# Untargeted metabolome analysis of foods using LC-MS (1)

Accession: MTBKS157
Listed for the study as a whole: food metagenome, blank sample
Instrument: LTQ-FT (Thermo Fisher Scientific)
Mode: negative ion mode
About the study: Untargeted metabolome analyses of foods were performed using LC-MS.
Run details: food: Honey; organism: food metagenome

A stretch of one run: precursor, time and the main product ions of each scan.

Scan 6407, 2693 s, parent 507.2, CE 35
178.8 18
183.2 32
185.0 8
203.0 10
255.1 22
267.2 7
283.2 11
285.2 18
292.9 9
305.1 10
309.3 8
323.2 7
327.1 100
344.5 12
345.2 53
385.2 7
417.3 17
447.1 10
461.3 9
463.3 11
477.2 7
489.2 78

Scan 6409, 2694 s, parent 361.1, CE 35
155.2 5
161.0 3
199.0 100
271.0 19
301.1 35

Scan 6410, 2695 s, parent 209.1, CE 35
90.9 42
147.0 47
163.1 4
164.9 100
191.1 13

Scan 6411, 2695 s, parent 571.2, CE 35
199.0 24
307.1 38
315.2 19
331.2 27
361.4 41
365.2 20
391.2 100
407.2 31
409.3 40
471.2 26
478.8 21
481.4 59
487.3 21
499.2 31
501.0 36
511.2 48
516.4 48
527.3 48
534.9 22
541.2 21
553.1 61
554.4 19

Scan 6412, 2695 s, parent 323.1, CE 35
101.0 22
113.0 32
119.0 6
125.0 6
129.0 4
131.0 7
143.0 28
161.0 100
167.1 3
179.0 19
203.0 14
215.1 6
221.0 21
233.1 82
235.2 8
251.0 3
263.1 5
275.0 7
277.1 14
279.1 11
293.2 6
305.1 46

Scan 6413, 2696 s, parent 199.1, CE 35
137.0 21
155.0 100
181.0 10

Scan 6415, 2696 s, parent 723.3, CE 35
351.2 11
361.9 21
380.4 17
474.4 14
482.3 13
484.4 12
506.4 32
509.4 12
513.3 19
543.3 100
544.4 60
545.3 22
562.3 14
563.3 15
597.6 22
604.3 13
607.4 12
625.1 12
679.5 76
680.4 17
701.6 38
706.7 33

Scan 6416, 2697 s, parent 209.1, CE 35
90.9 36
147.0 40
164.9 100
191.1 12

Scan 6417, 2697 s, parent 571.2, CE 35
259.0 16
307.0 23
336.3 19
349.4 19
369.1 15
373.3 30
391.4 100
409.4 61
423.4 15
426.3 22
439.2 29
464.5 21
473.4 15
475.3 16
481.4 40
499.2 18
511.3 26
527.3 50
527.9 21
529.2 32
530.2 27
553.2 61

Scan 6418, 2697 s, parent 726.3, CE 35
304.2 51
425.5 18
426.5 41
546.5 27
547.3 33
564.6 100
593.4 21
594.1 24
606.4 34
636.4 38
638.1 21
646.4 48
651.6 26
664.7 26
666.2 35
679.9 29
681.4 22
682.3 59
689.0 18
703.4 33
704.0 34
708.2 29

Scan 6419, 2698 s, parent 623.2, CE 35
271.0 7
299.4 3
300.1 18
315.1 100
357.2 3

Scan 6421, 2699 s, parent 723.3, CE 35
211.2 34
352.5 19
368.3 20
385.3 24
400.2 31
534.5 17
543.4 98
544.3 58
554.4 22
561.3 53
562.0 28
576.4 21
597.2 33
598.7 25
608.4 19
634.3 82
649.6 33
679.4 100
680.3 58
688.3 31
702.5 37
706.3 26

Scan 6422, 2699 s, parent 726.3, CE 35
209.2 49
361.1 46
448.3 47
450.3 49
453.3 54
502.5 40
545.4 44
564.2 32
572.7 85
574.2 58
585.6 64
593.8 38
603.6 42
607.6 85
618.5 31
635.3 34
662.5 43
682.2 95
683.5 43
689.4 64
703.9 38
707.2 100

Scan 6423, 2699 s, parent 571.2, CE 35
240.0 22
263.2 59
293.2 29
347.3 32
392.2 41
393.5 27
409.2 21
410.4 39
440.3 22
446.4 28
455.1 29
456.2 33
471.9 21
495.8 73
512.3 31
526.4 71
528.2 100
542.5 25
553.4 89
554.3 56
555.4 47
563.7 46

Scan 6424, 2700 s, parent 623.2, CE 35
254.8 5
271.0 5
300.0 26
314.2 3
315.1 100
357.2 4

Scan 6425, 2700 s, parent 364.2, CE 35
160.9 5
199.1 6
200.1 10
201.1 80
202.2 100
243.2 5
244.1 5
272.2 3
274.1 13
303.3 4
304.2 22
317.3 9
345.1 13
346.1 18
347.1 7

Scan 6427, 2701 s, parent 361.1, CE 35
155.1 4
161.0 5
199.1 100
200.1 30
223.1 4
241.0 3
271.0 33
272.1 9
301.1 38
302.2 23
343.2 12
344.2 3

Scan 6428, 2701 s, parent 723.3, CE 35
381.4 60
385.5 11
494.2 16
499.5 13
524.4 15
534.4 10
543.7 50
544.5 16
561.5 22
562.3 32
564.5 24
634.3 31
643.5 18
661.1 13
664.4 10
676.3 10
678.3 38
679.6 100
680.4 57
688.6 49
705.3 13
706.6 39

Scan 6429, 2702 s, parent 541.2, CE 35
200.9 13
242.0 11
275.1 24
301.1 10
307.1 8
313.5 14
330.9 17
361.4 10
363.2 12
377.5 33
385.2 9
405.2 31
445.6 10
478.2 27
479.4 8
487.1 33
493.1 10
495.4 57
497.2 17
503.2 11
509.0 8
523.4 100

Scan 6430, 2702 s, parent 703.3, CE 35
283.1 25
312.9 25
319.4 27
361.1 100
385.1 93
421.1 12
431.2 16
492.3 38
493.4 20
523.3 50
540.5 14
543.3 18
577.2 11
583.5 16
612.7 18
643.2 32
644.7 53
656.9 25
659.3 61
667.5 62
674.7 49
685.4 11

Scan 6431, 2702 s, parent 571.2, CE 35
273.3 23
279.3 13
336.4 10
347.5 44
358.1 12
362.1 22
369.2 12
373.4 12
378.4 39
392.3 20
395.3 10
398.0 9
409.5 21
482.2 100
493.8 37
500.3 25
511.2 13
513.3 16
527.9 21
536.4 24
554.4 46
562.6 27

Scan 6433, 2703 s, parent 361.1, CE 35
155.1 4
161.1 4
199.1 100
200.2 15
223.1 4
241.1 5
271.0 31
272.0 4
301.1 40
302.1 10
343.1 11

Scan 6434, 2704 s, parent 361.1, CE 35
161.0 5
199.1 33
200.1 39
201.2 100
243.2 5
271.2 6
272.1 14
273.1 11
301.1 8
302.1 28
303.1 17
344.2 4
345.2 6

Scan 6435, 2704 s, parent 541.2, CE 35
204.2 10
329.6 23
345.5 14
361.0 85
378.7 84
379.4 13
405.4 44
432.4 23
461.7 35
467.0 30
475.5 33
477.1 100
495.5 89
497.2 27
503.5 30
521.1 29
523.5 30

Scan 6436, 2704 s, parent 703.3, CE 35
231.3 14
238.0 18
297.3 18
319.0 49
353.0 13
360.4 23
361.3 90
362.8 15
385.4 74
440.3 33
487.2 42
493.1 45
496.5 71
501.6 17
523.4 50
541.3 41
544.2 65
579.5 14
659.4 100
667.3 15
684.5 52
685.6 30

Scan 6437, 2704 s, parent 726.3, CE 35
381.7 34
386.3 45
387.2 60
405.3 51
413.3 39
451.3 37
468.6 46
504.1 35
520.5 33
533.4 76
561.1 37
563.4 35
564.5 48
636.1 100
637.5 35
663.6 69
678.3 44
679.6 46
681.5 69
682.4 61
683.4 36
708.3 80

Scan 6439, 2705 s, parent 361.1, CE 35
155.1 4
161.0 5
199.1 100
200.1 36
223.1 5
241.1 5
271.0 33
272.1 13
301.0 37
302.1 31
343.1 10

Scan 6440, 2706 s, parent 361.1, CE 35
161.0 5
199.1 23
200.1 25
201.1 100
243.2 5
271.0 4
272.1 8
273.1 16
301.2 5
302.1 14
303.2 17
345.2 6

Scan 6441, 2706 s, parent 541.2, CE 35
168.7 5
221.1 5
258.1 10
275.4 4
343.3 11
361.2 18
362.1 6
379.3 9
391.2 8
405.3 4
429.8 14
461.2 12
481.2 5
482.1 8
487.7 6
495.2 12
497.7 7
503.4 15
505.2 13
511.3 4
513.2 7
523.3 100

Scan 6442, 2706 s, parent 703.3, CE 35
283.4 26
361.3 71
377.7 31
385.3 87
389.4 43
391.8 80
513.3 33
514.8 22
522.8 39
529.5 21
536.4 28
557.2 100
566.3 23
567.4 22
584.5 34
601.1 41
643.4 89
659.3 59
666.1 31
680.8 21
685.4 84
701.2 21

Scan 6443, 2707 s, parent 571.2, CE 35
169.0 25
186.2 70
242.1 24
301.2 27
303.8 48
324.4 26
331.3 25
347.1 42
348.3 44
362.0 27
392.2 29
396.4 23
424.1 27
434.3 40
470.2 30
482.5 43
496.0 36
512.3 28
528.5 100
544.4 25
550.0 37
554.2 43

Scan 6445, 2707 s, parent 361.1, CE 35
161.1 7
199.1 25
200.2 38
201.1 100
243.2 3
271.1 4
272.1 13
273.2 18
301.3 7
302.1 23
303.2 13
345.2 5

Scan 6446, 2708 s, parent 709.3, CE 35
385.3 31
387.3 14
406.3 10
449.2 11
481.3 15
493.2 12
510.0 22
517.4 32
527.4 26
528.2 20
535.6 9
546.4 33
547.4 35
548.4 28
565.4 9
647.5 8
665.3 48
679.2 12
681.1 10
689.4 9
690.6 15
691.4 100

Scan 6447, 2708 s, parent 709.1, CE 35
385.1 16
386.3 18
419.2 20
480.3 31
499.3 14
509.4 40
511.8 20
517.3 25
527.5 30
528.5 32
537.5 14
545.2 18
546.4 100
547.3 14
613.2 15
619.1 24
634.5 15
662.9 16
665.3 17
680.3 15
690.3 40
691.3 30

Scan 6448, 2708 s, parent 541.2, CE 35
198.9 18
251.1 20
318.2 43
344.3 18
354.2 24
361.2 65
362.1 26
401.2 25
405.9 42
408.4 22
425.6 26
446.2 28
480.0 53
482.2 100
496.2 41
498.4 41
499.4 50
500.3 58
506.7 23
514.3 17
524.2 72
525.3 53

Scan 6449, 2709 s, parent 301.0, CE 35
199.0 100
241.0 10
257.0 7

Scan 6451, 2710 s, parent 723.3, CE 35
317.3 23
363.4 24
385.5 30
401.2 20
409.1 19
473.3 26
526.1 29
544.1 58
545.0 23
562.4 55
563.2 22
634.9 30
644.5 57
665.6 20
666.3 28
680.6 23
681.2 40
683.4 69
687.9 19
689.5 17
702.6 36
707.4 100

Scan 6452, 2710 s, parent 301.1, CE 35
199.1 100
223.1 3
241.1 11
257.1 4

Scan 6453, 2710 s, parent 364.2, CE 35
161.1 5
161.9 5
199.1 7
200.1 4
201.1 78
202.1 100
243.0 3
244.2 8
272.0 3
273.2 12
274.1 38
303.4 6
304.1 13
320.1 4
334.3 5
345.2 11
346.2 9

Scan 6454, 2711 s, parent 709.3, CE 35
260.2 14
347.4 29
353.0 17
361.1 10
386.4 10
439.3 13
480.3 12
487.3 17
488.6 23
510.4 24
517.1 33
528.4 24
529.6 24
545.2 16
546.3 57
547.4 33
548.4 58
647.6 13
665.2 100
666.4 10
674.4 17
691.3 95

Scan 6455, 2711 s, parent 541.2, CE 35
273.4 21
280.3 44
284.9 19
324.3 21
328.4 17
336.3 22
352.1 37
361.1 23
362.3 44
379.1 44
380.3 60
386.2 15
408.1 71
466.3 33
481.4 16
490.0 54
497.2 100
499.3 57
512.3 58
523.8 31
524.5 95
525.4 46

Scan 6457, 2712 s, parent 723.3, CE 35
361.2 19
380.3 13
385.1 13
387.1 22
531.5 15
543.3 71
546.3 15
547.6 12
555.2 8
560.2 12
561.2 30
607.2 13
631.7 20
633.2 31
642.4 20
661.3 11
662.7 10
678.4 100
679.5 57
686.0 31
704.4 24
705.3 43

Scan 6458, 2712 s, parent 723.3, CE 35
242.1 55
361.2 77
377.4 37
435.5 36
503.2 53
511.4 48
533.2 43
543.8 85
545.4 44
562.6 86
563.4 54
621.3 46
635.3 49
642.3 30
643.0 25
654.1 28
662.5 97
680.4 74
681.6 36
695.3 35
702.6 98
707.3 100

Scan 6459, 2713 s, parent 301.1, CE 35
199.1 100
229.1 6
241.1 6
257.0 5

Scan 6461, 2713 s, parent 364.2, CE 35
160.9 11
162.0 3
187.3 4
200.1 4
201.1 81
202.2 100
244.2 4
273.1 13
274.1 30
303.0 5
304.1 14
345.1 5
346.3 7

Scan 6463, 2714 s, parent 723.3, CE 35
359.2 13
361.0 32
375.2 10
380.1 20
399.1 8
443.5 8
480.3 23
513.3 9
541.8 20
543.4 42
546.3 8
558.3 8
560.8 26
573.1 16
651.5 10
663.3 20
678.4 100
679.4 45
691.5 11
700.5 25
705.0 30
706.1 16

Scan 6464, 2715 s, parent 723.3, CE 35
281.2 33
353.0 17
383.3 17
439.0 34
443.3 19
533.3 42
543.2 24
543.9 48
560.4 21
562.1 30
563.2 46
564.1 17
599.2 44
605.1 19
623.8 27
635.1 100
637.5 18
643.3 20
644.3 43
681.1 58
705.7 44
706.8 83

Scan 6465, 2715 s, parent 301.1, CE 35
199.0 100
229.1 5
241.0 11
257.0 14
284.1 4
301.1 4

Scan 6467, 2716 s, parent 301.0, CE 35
118.0 4
182.1 3
185.1 4
199.1 100
223.1 5
229.1 10
241.0 11
257.0 22
283.1 4
284.1 8
301.0 9

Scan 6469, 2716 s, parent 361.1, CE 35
155.1 6
161.0 4
199.1 100
223.2 3
271.0 20
301.1 46

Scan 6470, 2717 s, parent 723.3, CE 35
223.2 13
295.3 13
351.0 16
380.5 33
393.3 14
441.0 16
466.5 20
543.2 24
559.8 21
561.1 29
590.9 29
601.0 22
633.1 41
647.0 27
648.4 15
662.8 13
663.4 17
678.4 100
679.4 35
701.2 18
705.4 24
709.0 27

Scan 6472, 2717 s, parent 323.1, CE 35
101.0 19
112.9 30
119.0 4
124.9 6
131.0 6
143.0 22
155.0 3
161.0 100
166.9 3
179.0 20
203.1 15
214.9 4
221.1 16
233.1 76
235.1 10
245.1 4
263.1 5
275.1 10
277.1 17
279.3 9
293.1 5
305.2 41

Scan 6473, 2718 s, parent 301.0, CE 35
118.0 8
155.1 3
182.0 11
185.0 17
199.0 100
200.2 10
201.1 4
213.0 3
223.1 4
229.1 33
230.2 3
240.6 5
241.2 12
256.3 9
257.0 72
258.1 7
265.1 4
283.2 9
284.0 13
301.0 29

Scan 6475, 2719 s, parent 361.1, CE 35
155.1 6
161.0 4
199.0 100
271.0 20
301.1 36

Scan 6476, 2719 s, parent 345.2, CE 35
143.0 37
183.1 13
255.1 100
327.1 28

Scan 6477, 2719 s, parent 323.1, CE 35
100.9 27
112.9 32
119.0 9
125.0 5
130.8 8
143.0 25
159.0 5
160.9 100
167.0 7
179.0 24
185.1 4
203.1 16
215.1 4
221.1 21
233.0 100
235.1 11
263.1 7
275.2 8
277.1 19
279.1 5
293.2 8
305.1 45

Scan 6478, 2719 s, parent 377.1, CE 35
129.0 6
137.0 5
141.1 7
155.1 24
159.0 5
177.1 21
195.2 14
199.1 100
223.1 5
331.1 3
359.2 38

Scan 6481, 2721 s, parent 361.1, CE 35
155.1 4
161.0 4
199.1 100
271.0 20
301.0 25

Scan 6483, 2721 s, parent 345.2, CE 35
143.0 39
183.1 13
255.1 100
273.1 3
327.2 24

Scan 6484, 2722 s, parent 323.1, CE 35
100.9 23
113.0 36
119.0 6
125.0 7
130.8 6
143.0 24
155.0 5
159.0 5
161.0 100
167.0 4
179.1 15
203.0 17
221.0 17
233.1 84
235.1 11
250.9 4
263.0 5
275.1 7
277.0 16
279.2 6
293.1 7
305.1 40

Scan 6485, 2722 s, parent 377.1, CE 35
129.0 5
137.0 6
140.9 6
155.0 27
159.0 4
177.1 16
195.1 12
199.1 100
216.0 4
223.1 4
341.2 4
359.3 42

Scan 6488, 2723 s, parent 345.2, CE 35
143.0 41
183.1 17
227.1 3
255.1 100
265.2 3
273.2 5
327.1 32

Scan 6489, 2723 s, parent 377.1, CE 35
129.0 8
137.1 4
141.0 6
144.0 4
155.0 25
159.0 5
177.1 17
195.1 16
199.0 100
223.1 5
241.1 4
341.2 3
359.1 48
